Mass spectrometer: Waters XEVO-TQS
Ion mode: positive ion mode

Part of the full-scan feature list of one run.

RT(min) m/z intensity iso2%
0.93 116.647 2.5e6 -
0.93 218.338 2.4e6 -
0.93 176.395 2.3e6 -
0.93 118.120 2.1e6 -
0.93 177.163 2.1e6 -
0.93 86.612 2.0e6 -
0.93 179.532 2.0e6 -
0.93 157.376 1.8e6 -
0.93 118.056 1.8e6 -
0.93 135.026 1.7e6 -
0.93 161.922 1.6e6 -
0.93 216.929 1.5e6 -
0.93 56.255 1.4e6 -
0.97 59.649 4.6e7 -
0.97 59.329 2.0e7 -
0.97 59.201 1.7e7 -
0.97 59.393 1.6e7 -
0.97 58.689 1.4e7 -
0.97 58.625 1.1e7 -
0.97 60.674 5.6e6 -
0.97 58.433 5.5e6 -
0.97 176.010 3.7e6 -
0.97 176.331 3.6e6 -
0.97 61.379 3.5e6 -
0.97 116.903 3.2e6 -
0.97 175.754 3.0e6 -
0.97 86.740 2.8e6 -
0.97 280.129 2.6e6 -
0.97 217.890 2.5e6 -
0.97 217.826 2.4e6 -
0.97 73.995 2.3e6 -
0.97 181.774 2.3e6 -
0.97 205.083 2.1e6 -
0.97 194.069 1.6e6 -
0.97 180.237 1.6e6 -
0.97 150.459 1.6e6 -
0.97 163.011 1.6e6 -
0.97 129.007 1.5e6 -
1.00 181.582 2.9e6 -
1.00 189.522 2.7e6 -
1.00 174.345 2.2e6 -
1.00 56.319 1.9e6 -
1.00 130.095 1.5e6 -
1.04 279.937 2.3e6 -
1.04 118.248 1.8e6 -
1.07 140.213 1.0e7 -
1.07 139.701 9.6e6 -
1.07 140.085 9.3e6 -
1.07 139.637 8.7e6 -
1.07 140.341 5.5e6 -
1.07 155.967 3.5e6 -
1.07 155.711 2.4e6 -
1.07 155.839 1.4e6 -
1.10 139.893 9.7e6 -
1.10 140.149 8.9e6 -
1.10 139.829 8.6e6 -
1.10 139.957 8.5e6 -
1.10 140.277 7.4e6 -
1.10 158.912 1.5e6 -
1.10 218.914 1.3e6 -
1.14 139.573 9.1e6 -
1.21 61.251 5.1e6 -
1.21 177.931 2.7e6 -
1.21 174.281 2.5e6 -
1.21 214.944 2.4e6 -
1.21 73.867 2.2e6 -
1.21 185.104 1.8e6 -
1.21 162.242 1.7e6 -
1.24 60.354 3.0e7 -
1.24 59.201 2.2e7 -
1.24 58.817 2.0e7 -
1.24 59.457 1.6e7 -
1.24 60.418 1.3e7 -
1.24 111.139 8.0e6 -
1.24 183.951 7.3e6 -
1.24 184.335 7.1e6 -
1.24 184.271 7.0e6 -
1.24 184.143 5.9e6 -
1.24 184.463 5.7e6 -
1.24 61.186 5.5e6 -
1.24 60.802 5.5e6 -
1.24 60.994 5.5e6 -
1.24 111.396 5.4e6 -
1.24 279.617 5.4e6 -
1.24 183.887 5.3e6 -
1.24 184.399 5.2e6 -
1.24 183.759 5.0e6 -
1.24 110.755 5.0e6 -
1.24 55.935 4.8e6 -
1.24 279.681 4.8e6 -
1.24 184.015 4.6e6 -
1.24 196.950 4.5e6 -
1.24 181.582 4.5e6 -
1.24 196.886 3.5e6 -
1.24 58.369 3.4e6 -
1.24 197.270 3.3e6 -
1.24 129.327 3.3e6 -
1.24 128.622 3.2e6 -
1.24 129.071 3.2e6 -
1.24 150.459 2.9e6 -
1.24 143.479 2.8e6 -
1.24 143.543 2.7e6 -
1.24 184.655 2.6e6 -
1.24 185.296 2.6e6 -
1.24 55.615 2.4e6 -
1.24 86.676 2.2e6 -
1.24 184.719 2.1e6 -
1.24 221.924 2.0e6 -
1.24 179.660 1.9e6 -
1.24 196.182 1.6e6 -
1.24 140.470 1.5e6 -
1.24 98.203 1.5e6 -
1.27 59.970 4.6e7 -
1.27 60.034 4.3e7 -
1.27 59.329 2.1e7 -
1.27 58.625 1.5e7 -
1.27 110.883 6.3e6 -
1.27 110.691 5.1e6 -
1.27 198.807 5.0e6 -
1.27 183.823 4.9e6 -
1.27 183.695 4.8e6 -
1.27 143.287 4.6e6 -
1.27 184.527 4.6e6 -
1.27 56.319 4.0e6 -
1.27 184.591 3.6e6 -
1.27 129.263 3.5e6 -
1.27 179.596 3.2e6 -
1.27 129.135 3.2e6 -
1.27 183.631 2.9e6 -
1.27 142.647 2.6e6 -
1.27 111.524 2.5e6 -
1.27 176.074 2.5e6 -
1.27 181.710 2.5e6 -
1.27 176.138 2.5e6 -
1.27 177.996 2.4e6 -
1.27 160.706 2.4e6 -
1.27 184.975 2.3e6 -
1.27 178.188 2.3e6 -
1.27 204.827 2.3e6 -
1.27 188.818 2.2e6 -
1.27 195.029 2.0e6 -
1.27 337.756 2.0e6 -
1.27 215.200 1.9e6 -
1.27 215.008 1.9e6 -
1.27 195.413 1.7e6 -
1.27 177.739 1.6e6 -
1.27 129.583 1.6e6 -
1.27 193.876 1.5e6 -
1.27 163.779 1.2e6 -
1.31 60.290 3.7e7 -
1.31 58.881 2.1e7 -
1.31 59.393 1.7e7 -
1.31 61.122 6.8e6 -
1.31 111.011 6.6e6 -
1.31 110.947 6.0e6 -
1.31 184.079 6.0e6 -
1.31 111.203 6.0e6 -
1.31 111.331 5.9e6 -
1.31 184.207 5.6e6 -
1.31 199.448 5.5e6 -
1.31 60.482 5.4e6 -
1.31 61.058 5.3e6 -
1.31 60.674 5.0e6 -
1.31 142.903 4.7e6 -
1.31 125.164 3.7e6 -
1.31 337.564 3.6e6 -
1.31 87.124 3.5e6 -
1.31 178.060 3.0e6 -
1.31 142.583 2.8e6 -
1.31 130.095 2.7e6 -
1.31 197.334 2.7e6 -
1.31 197.398 2.6e6 -
1.31 128.686 2.5e6 -
1.31 55.551 2.1e6 -
1.31 87.188 2.0e6 -
1.31 222.180 1.8e6 -
1.31 194.965 1.8e6 -
1.31 171.144 1.7e6 -
1.31 217.185 1.6e6 -
1.31 194.901 1.6e6 -
1.31 164.356 1.4e6 -
1.34 59.009 2.4e7 -
1.34 59.073 2.3e7 -
1.34 58.945 2.2e7 -
1.34 59.265 2.1e7 -
1.34 59.521 1.9e7 -
1.34 58.753 1.8e7 -
1.34 181.453 9.6e6 -
1.34 58.497 7.5e6 -
1.34 181.518 7.3e6 -
1.34 179.468 6.4e6 -
1.34 111.267 5.8e6 -
1.34 198.999 5.8e6 -
1.34 199.319 5.7e6 -
1.34 60.610 5.4e6 -
1.34 110.819 5.3e6 -
1.34 60.738 5.1e6 -
1.34 128.494 4.8e6 -
1.34 56.127 4.1e6 -
1.34 129.455 3.7e6 -
